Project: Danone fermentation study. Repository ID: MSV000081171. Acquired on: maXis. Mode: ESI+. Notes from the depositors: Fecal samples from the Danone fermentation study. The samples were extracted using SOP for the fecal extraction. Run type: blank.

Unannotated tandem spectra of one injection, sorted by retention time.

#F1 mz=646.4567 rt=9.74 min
337.1010	100
226.9492	42
487.3237	28
117.0904	25
445.2802	25
175.1319	21
633.7394	20
99.0784	20
634.0124	20
429.2820	20
409.2585	19
604.1921	18
213.1113	17
447.2957	16
545.3380	16
213.1488	16
243.9433	16
115.0729	15
605.9921	15
463.9465	15
642.5142	15

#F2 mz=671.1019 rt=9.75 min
669.4323	100
648.4490	51
648.1138	39
648.7758	31
649.1151	21
362.9319	20
226.9440	17
667.4535	17
647.7603	14
667.7760	14
336.9283	12
265.9615	11
430.9030	10
158.9837	8
200.9539	8
647.4333	8
434.9472	7
607.0507	7
656.3514	7
668.4021	7
110.9187	7
294.9333	7
671.1074	7
617.4111	6
244.8429	6
377.1964	6
649.4626	6
669.2938	6
646.4268	6
227.9577	6
314.1260	6
649.7757	5
668.6180	5
517.3134	5
647.9415	5
389.2430	5

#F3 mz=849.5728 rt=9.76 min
849.5768	100
226.9505	19
430.9081	6
158.9641	6
826.5638	6
815.4782	5
805.5322	5
679.0082	5
845.0842	4
847.0956	4
815.0460	4
815.5345	3
827.5835	3
846.5589	3
847.7911	3
216.9230	3
312.1909	3
782.5405	3
814.5488	3
845.7252	3
785.6894	3
845.5911	3
87.0457	3
610.8576	3
828.5795	3
286.8154	3
409.9227	3
524.2347	3
847.5963	3
157.1206	3
827.0684	3
846.0901	3
847.1392	3
273.1680	3
291.2259	2
604.4068	2

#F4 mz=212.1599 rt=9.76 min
130.0845	100
170.2004	8
84.0821	5
151.0724	5
100.1123	4
156.1371	4
131.0886	4
156.1028	3

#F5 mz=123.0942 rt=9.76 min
123.0910	100
107.0592	16
80.9437	9
80.0592	8
83.0558	7

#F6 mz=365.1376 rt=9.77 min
365.1354	100
226.9523	21
90.9769	13
158.9616	11
363.2480	3
227.9530	2
148.0186	1
276.7560	1
250.8758	1
230.0033	1
363.1896	1
204.0087	1
245.9608	1
184.8767	1
183.1728	1
226.8864	1
179.8696	1
252.8739	1
183.9809	1
184.9813	1
230.9811	1
119.0812	1
253.1037	1
298.9761	1
190.9031	1
304.2104	1
182.8890	1
227.9017	1
363.2165	1
197.9780	1
229.1772	1
320.8673	1
168.0401	1
362.9852	1

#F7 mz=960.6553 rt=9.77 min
960.6625	100
226.9518	10
937.6383	6
958.7014	4
937.1339	4
87.0439	3
938.1577	3
957.6692	3
907.6101	3
930.6302	2
90.9752	2
936.6372	2
958.1609	2
420.8833	2
218.9205	2
488.8648	2
420.8059	2
309.0006	2
352.7948	2
931.6176	2
957.1870	2
583.9106	1
430.9049	1
958.3062	1
946.0770	1
302.2076	1
283.1608	1
957.9913	1
447.9060	1
448.3579	1
387.2400	1
936.1011	1
958.1006	1
613.9869	1
959.1166	1

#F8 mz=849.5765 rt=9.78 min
849.5725	100
226.9492	11
847.5975	11
847.1070	9
827.0761	7
845.5689	6
158.9635	6
827.5799	6
99.0797	5
379.9095	5
797.5408	5
805.5085	5
828.0770	5
805.5525	5
846.0885	5
826.5402	4
498.9190	4
785.8140	4
846.5856	4
90.9741	4
362.9363	4
823.9786	4
337.1193	4
613.5153	4
815.8219	4
117.0909	4
447.9284	3
634.7216	3
293.6916	3
574.9197	3
826.5782	3
845.2495	3
196.9816	3
461.0682	3
815.5425	3
816.0352	3

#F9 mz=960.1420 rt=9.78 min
960.1459	100
957.1682	13
957.6633	10
936.6377	9
226.9510	9
937.1347	6
958.1783	5
937.6396	4
931.1422	3
87.0452	3
930.6305	3
158.9634	3
362.9265	3
908.1169	3
197.1047	2
184.8848	2
216.9188	2
336.9329	2
931.6306	2
956.6853	2
364.2146	2
955.4796	2
938.9798	1
872.5946	1
498.9049	1
958.0682	1
287.0027	1
476.8369	1
655.6946	1
946.7751	1
399.2503	1
811.9790	1
907.6168	1
931.4089	1

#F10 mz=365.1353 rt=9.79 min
365.1354	100
90.9766	19
226.9500	18
158.9645	8
363.2440	4
162.9960	3
176.9719	2
159.9679	2
160.9689	2
363.1873	1
362.1453	1
240.9194	1
252.8726	1
342.0828	1
184.8850	1
362.2404	1
162.9705	1
227.9386	1
244.1288	1
252.8584	1
345.2220	1
92.9808	1
228.9502	1
318.9374	1
322.0265	1

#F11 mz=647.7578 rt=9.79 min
647.7620	100
337.1037	38
226.9500	17
158.9624	10
242.9140	10
247.8263	9
233.1784	7
646.1070	7
175.1331	7
81.0305	6
338.1077	6
641.4364	6
628.1149	6
243.9508	5
429.2824	5
634.2584	5
203.1314	5
624.4153	5

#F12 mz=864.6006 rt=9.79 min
226.9498	100
864.6025	98
158.9646	20
362.9271	18
184.8906	14
754.9122	10
488.9406	9
216.9207	9
503.3032	8
352.9055	8
820.3151	8
601.4028	7
838.3531	7
785.0877	7
286.8242	7
674.9492	7
808.0843	7
860.9117	7
862.8561	7
558.7733	7
862.6136	7
268.9743	6
524.8397	6
390.7494	6
720.1255	6
771.5091	6
848.9044	6
861.0045	6
832.7478	6
836.5663	6
852.5637	6
355.9281	6
832.5400	6
861.7247	6

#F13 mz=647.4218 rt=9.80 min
647.4247	100
337.1051	14
625.9047	4
226.9480	4
644.0203	3
618.6306	3
633.0717	3
632.0871	3
642.2557	3
215.1481	3
372.9496	3
99.0687	2
585.6328	2
362.9263	2
273.1855	2
562.3679	2

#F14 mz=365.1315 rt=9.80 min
365.1361	100
226.9498	19
158.9645	17
90.9766	14
363.2445	4
363.1736	4
243.1004	3
252.8777	2
108.9966	2
184.8870	1
185.8875	1
160.9702	1
362.2588	1
162.9978	1
298.9813	1
129.9863	1
92.9799	1
232.1017	1
162.0228	1
159.9648	1
164.0803	1
362.2334	1
161.0113	1
159.1777	1

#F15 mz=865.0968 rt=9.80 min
865.0995	100
226.9511	55
863.5772	19
158.9658	18
216.9197	12
218.9203	11
566.8837	9
843.5760	8
117.0893	7
430.9259	7
634.8763	7
862.6102	6
320.8589	6
90.9775	6
296.9903	5
782.5330	5
362.9352	5
579.8134	5
687.5231	5
791.4924	5
856.5222	5
858.3040	5
663.7810	5
862.0947	5
755.7372	5
840.8509	5
844.5609	5
133.0757	5
184.8812	5
527.4048	5
564.8047	5
849.3608	5
227.9579	4
371.2332	4
385.1983	4
327.7704	4

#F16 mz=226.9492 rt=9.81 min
90.9764	100
158.9633	42
226.9508	5
184.0928	2
90.9425	2
92.9823	2
107.9683	2
159.9660	2
207.1848	2
167.1766	1
91.9791	1
159.0970	1

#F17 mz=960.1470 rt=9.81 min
960.1440	100
957.1633	7
957.6600	6
937.1398	6
958.1736	6
226.9511	5
936.6282	4
938.1455	2
937.6372	2
957.6082	2
81.0306	1
936.4739	1
651.8708	1
760.8181	1
930.6210	1
931.1188	1
956.6370	1
216.9247	1
958.2504	1
243.9402	1
705.9614	1
87.0432	1
908.1218	1
90.9757	1
624.8497	1
956.9662	1
910.4291	1
938.6312	1
939.1649	1
957.0964	1
958.6186	1

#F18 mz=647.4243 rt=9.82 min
647.4255	100
337.1097	17
87.0444	8
226.9512	6
632.4392	5
229.1418	5
233.1709	3
611.3686	3
644.0211	3
642.4287	3
402.9362	3
306.2034	3
578.8651	3
645.7581	3
338.1069	3
90.9774	3
247.8319	3
276.9523	3

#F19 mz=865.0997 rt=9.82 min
865.1036	100
226.9524	64
158.9634	21
430.9149	13
845.1129	9
863.4986	8
157.1279	8
863.5737	8
862.6372	7
862.1010	6
818.5665	6
702.8295	6
341.2057	6
226.9126	5
177.0106	5
577.1298	5
99.0877	5
184.8834	5
245.0368	5
284.9179	5
362.9210	5
847.5831	5
760.8483	5
854.5865	4
859.7037	4
242.2794	4
853.2917	4
216.9182	4
452.8904	4
554.9827	4
567.9052	4
763.0135	4
861.2626	4
862.4763	4
438.9646	4
834.3586	4

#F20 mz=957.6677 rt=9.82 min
937.1407	100
226.9516	94
936.6299	51
937.6368	51
957.6653	46
938.1284	41
158.9650	29
362.9325	28
227.9555	22
938.6324	16
561.3553	15
200.1263	14
218.9187	14
930.8093	13
908.1259	13
87.0440	12
213.1083	12
255.1546	12
361.2180	12
954.1423	12
416.2342	12
938.9794	12
243.9421	11
823.5452	11
269.1324	11
354.2302	10
545.3757	10
914.1267	10
182.1244	10
311.9307	10
352.9071	10
417.8838	10
99.0799	9
184.8909	9
742.2825	9
879.2029	9

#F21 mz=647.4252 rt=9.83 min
647.4278	100
337.1064	20
226.9540	4
186.1250	3
628.0785	3
197.1164	2
244.1680	2
158.9626	2
338.1133	2
645.8076	2
632.7560	2
546.3687	2
203.1283	2
632.1072	2
645.7656	2
629.0961	2
645.4873	2
311.1813	2

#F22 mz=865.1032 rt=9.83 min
865.1026	100
226.9495	27
863.5756	16
430.9129	16
158.9637	9
216.9196	7
362.9283	7
467.3196	6
422.8920	5
227.9535	5
728.8045	5
500.8533	5
420.8928	5
861.6086	5
313.2079	4
851.2021	4
352.9050	4
860.9270	4
861.2405	4
283.1142	3
290.9371	3
475.3043	3
862.1108	3
406.9604	3
782.8470	3
762.8403	3
818.5632	3
90.9745	3
106.9510	3
200.1221	3
395.7530	3
489.7872	3
543.2921	3
582.3005	3
862.0675	3
862.8314	3

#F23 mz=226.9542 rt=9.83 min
90.9767	100
158.9634	30
91.9808	2
226.9549	2
157.9688	2
170.1162	1
108.9840	1

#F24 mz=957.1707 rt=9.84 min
936.6447	100
937.1533	93
937.6314	37
938.1460	35
226.9545	34
908.1306	33
87.0429	28
362.9237	17
952.8280	14
873.0916	14
216.9177	13
227.9578	13
954.1290	13
878.6002	11
938.3051	11
938.6462	10
355.2354	10
953.5831	9
651.8698	9
157.1003	9
198.0880	9
90.9779	9
881.5822	9
473.7984	9
589.3566	9

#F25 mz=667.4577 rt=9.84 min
667.4567	100
226.9497	72
362.9237	58
430.9146	36
158.9645	25
648.4304	17
90.9766	13
648.1046	13
647.7593	11
648.4683	9
648.7659	9
647.4134	7
665.4624	7
665.4271	6
298.9663	5
649.1161	5
87.0419	4
432.9060	4
603.4119	4

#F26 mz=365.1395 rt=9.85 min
365.1348	100
226.9498	29
90.9772	17
158.9632	11
363.2478	3
227.9534	3
162.9968	2
229.0126	2
129.9971	1
109.0617	1
280.1054	1
241.2273	1
253.8693	1
184.8733	1
243.1015	1
173.1202	1
187.1045	1
189.0927	1
362.2367	1
363.1701	1
236.9261	1
90.9563	1
241.8201	1
252.0190	1
320.8418	1
363.0707	1
92.9842	1

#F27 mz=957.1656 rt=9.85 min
957.1644	100
936.6427	96
937.1490	86
226.9523	40
937.6316	35
87.0428	34
938.1435	24
908.1161	19
158.9658	18
953.1217	14
530.3386	13
955.6555	12
914.1360	12
953.0038	12
243.9425	11
938.6750	11
936.3461	11
881.5701	11
909.1243	10
258.1722	10
357.1924	9
878.5875	9
689.4512	9
820.5988	9
936.7291	9
937.5392	9
953.2231	9
955.2197	9
953.5952	9
362.9312	8
857.7507	8
935.6655	8

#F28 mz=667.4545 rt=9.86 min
667.4526	100
226.9504	47
362.9267	31
430.9108	28
158.9626	17
647.7592	16
648.1065	11
647.4302	10
90.9791	9
87.0432	7
498.8991	6
648.7740	5
530.8484	5
294.9366	4
227.9511	4
665.3567	4
117.0921	3
648.4459	3
215.1448	3
101.0976	3
665.4551	3
642.9883	3

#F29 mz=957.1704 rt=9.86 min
936.6321	100
937.1343	92
226.9513	44
937.6404	39
957.1608	29
907.6243	17
908.1157	16
908.6229	14
918.0820	14
913.6273	12
936.5240	12
216.9249	12
914.1487	11
362.9261	11
430.9095	10
294.9355	10
938.6498	10
953.1388	10
954.1403	9
954.5895	9
158.9639	9
837.3222	9
937.3953	9
87.0449	9
364.9417	8
320.8679	8
945.3080	8
765.5015	8
801.9362	8
832.5847	8
379.9212	8
486.8956	8
938.1661	8
879.0954	7

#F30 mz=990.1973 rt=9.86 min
990.1877	100
959.6452	69
226.9508	52
988.6753	45
960.1299	42
961.6659	17
961.1525	15
960.6513	14
158.9638	12
960.1996	12
216.9222	11
362.9246	9
936.6323	8
988.1951	8
702.8701	7
294.9364	7
970.8950	7
87.9895	7
430.9077	7
363.9196	7
583.8876	7
397.4797	7
783.9146	7
784.8397	7
769.9335	6
204.0605	6
337.1025	6
781.3887	6
915.8730	6
470.3682	6
161.0135	6
756.5252	6
370.8129	5
414.1638	5
682.8331	5
861.2572	5
